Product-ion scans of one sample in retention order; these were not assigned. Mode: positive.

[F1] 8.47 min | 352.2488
74.0980:100% 335.1368:11% 352.2515:7% 176.0228:3% 57.0369:3%.

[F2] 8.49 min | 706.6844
670.6130:100% 630.6178:29% 706.6863:27% 645.5602:13% 644.5981:8% 648.6276:7% 59.0632:6% 262.2543:5% 534.5264:3%.

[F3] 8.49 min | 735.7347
670.6149:100% 706.6824:39% 630.6188:23% 184.0726:10% 648.6275:8% 735.7399:8% 644.5974:8% 645.5513:7% 88.1135:3%.

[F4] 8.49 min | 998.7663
998.7659:100% 670.6132:63% 735.5739:34% 184.0732:22% 706.6863:20% 630.6213:16% 735.7285:10% 644.5981:6% 645.5497:5% 648.6289:4% 645.6119:3% 534.5315:2%.

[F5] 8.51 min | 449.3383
413.2659:100% 59.0629:59% 449.3382:20% 301.1414:5% 324.3275:4%.

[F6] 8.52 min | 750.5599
413.2665:100% 750.5581:97% 671.6152:60% 301.1418:30% 691.4241:26% 691.6127:14% 88.1131:9% 370.3375:4% 691.5215:3%.

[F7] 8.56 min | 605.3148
478.3895:100% 605.3139:45% 301.1420:23% 366.2666:15% 279.1128:6% 335.1754:4% 271.2041:3%.

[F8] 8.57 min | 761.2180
579.5361:100% 694.5389:18% 761.2230:16% 184.0724:8% 478.3929:6% 605.4138:5% 605.3122:5%.

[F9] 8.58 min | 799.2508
579.5324:100% 761.5914:68% 761.2239:35% 694.5368:17% 184.0733:12% 478.3891:6% 605.4010:3%.

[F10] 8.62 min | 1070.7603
1070.7568:100% 1011.6840:23% 887.6906:14% 1048.7761:8% 1067.3414:2% 865.7102:1% 184.0724:1% 1012.6824:1%.

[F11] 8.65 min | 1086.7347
1086.7355:100% 996.7443:83% 1027.6561:11% 937.6603:11% 813.6782:6% 1075.7983:5% 1076.7987:3% 1074.7931:3%.

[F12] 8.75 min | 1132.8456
1074.7909:100% 1132.8478:33% 1096.7769:22% 1037.6952:4% 184.0729:3%.

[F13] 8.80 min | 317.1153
261.1400:100% 261.1149:38% 260.9926:29% 216.1394:17% 59.0611:14% 261.1978:10% 261.1659:10% 200.0645:8% 165.1026:8% 88.1081:6%.

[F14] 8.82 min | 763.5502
413.2665:100% 301.1406:34% 691.4173:27% 184.0724:13% 366.2622:6% 691.6630:5% 691.5255:4% 429.2407:4%.

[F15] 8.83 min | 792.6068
651.5361:100% 785.6094:82% 763.6067:67% 413.2682:26% 734.5653:7% 184.0740:7% 691.4068:6% 785.6931:5% 691.4362:5% 785.7529:5% 301.1401:4% 763.7027:3% 763.7516:3% 88.1132:3%.

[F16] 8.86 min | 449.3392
149.0230:100% 59.0628:35% 391.2872:19% 449.3396:12% 167.0338:8% 279.1582:6% 301.1409:3%.

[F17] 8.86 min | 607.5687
607.5638:100% 149.0221:67% 449.3380:43% 391.2854:31% 279.1579:9% 167.0354:6% 301.1426:6%.

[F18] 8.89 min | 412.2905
149.0234:100% 151.0275:67% 150.0261:46% 281.1617:8% 207.0930:8% 412.2854:4% 206.0886:4% 205.0858:3%.

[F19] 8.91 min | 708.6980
301.1403:100% 632.6345:77% 708.6962:64% 264.2687:29% 579.2915:24% 579.5337:24% 59.0625:16% 632.5114:7% 632.5714:6% 282.2794:5% 478.3948:4% 614.6216:4% 492.4052:3% 252.2670:3%.

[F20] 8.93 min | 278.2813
132.1378:100% 176.0220:34% 158.0111:19% 149.0260:7% 194.0315:6% 98.9736:5% 98.9865:3%.

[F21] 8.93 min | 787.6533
760.5863:100% 413.2682:43% 184.0727:33%.

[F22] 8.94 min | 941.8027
941.8063:100% 875.6541:55% 760.5815:54% 184.0719:34% 870.7062:17% 413.2651:11% 525.4371:5% 685.5683:5% 787.7057:5% 787.6519:4% 787.6019:4% 853.6653:2% 875.7939:2% 788.6370:2% 875.2708:2%.

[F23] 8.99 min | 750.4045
699.5973:100% 699.4929:37% 709.3825:23% 601.5217:9% 579.5370:6% 429.3034:5% 750.4132:5% 88.1125:4% 352.3597:4%.

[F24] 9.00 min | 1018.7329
1002.7949:100% 1018.7316:29% 184.0736:12%.

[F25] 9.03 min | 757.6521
734.5750:100% 647.4604:72% 579.5359:45% 184.0731:37% 757.6513:14% 694.5286:6%.

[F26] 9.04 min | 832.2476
734.5725:100% 651.5339:56% 792.5535:51% 647.4636:49% 579.5322:25% 757.6454:11% 757.5569:10% 184.0727:10% 694.5478:5% 355.0682:5% 757.6791:4% 792.7809:3%.

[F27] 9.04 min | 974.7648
834.6038:100% 974.7594:62% 184.0731:26% 734.5701:16% 792.5546:10% 651.5329:10% 647.4601:8% 832.2448:5% 757.6478:5% 832.5883:5% 579.5374:4%.

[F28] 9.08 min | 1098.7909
1098.7866:100% 1028.8063:27% 1002.7896:21% 1060.8326:7% 1039.7156:7% 915.7144:4%.

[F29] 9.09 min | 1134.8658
1098.7888:100% 1076.8043:20% 1039.7126:10% 1028.8096:8% 915.7240:6% 1002.7919:5%.

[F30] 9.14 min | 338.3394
59.0630:100% 60.0815:22% 60.0656:11% 338.3409:9% 101.0612:4%.

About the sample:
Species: Mus musculus
Sample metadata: material: retinal tissue; time: 1 year old; genotype: Abca1/Abcg1 double knockout, rod specific
Dataset: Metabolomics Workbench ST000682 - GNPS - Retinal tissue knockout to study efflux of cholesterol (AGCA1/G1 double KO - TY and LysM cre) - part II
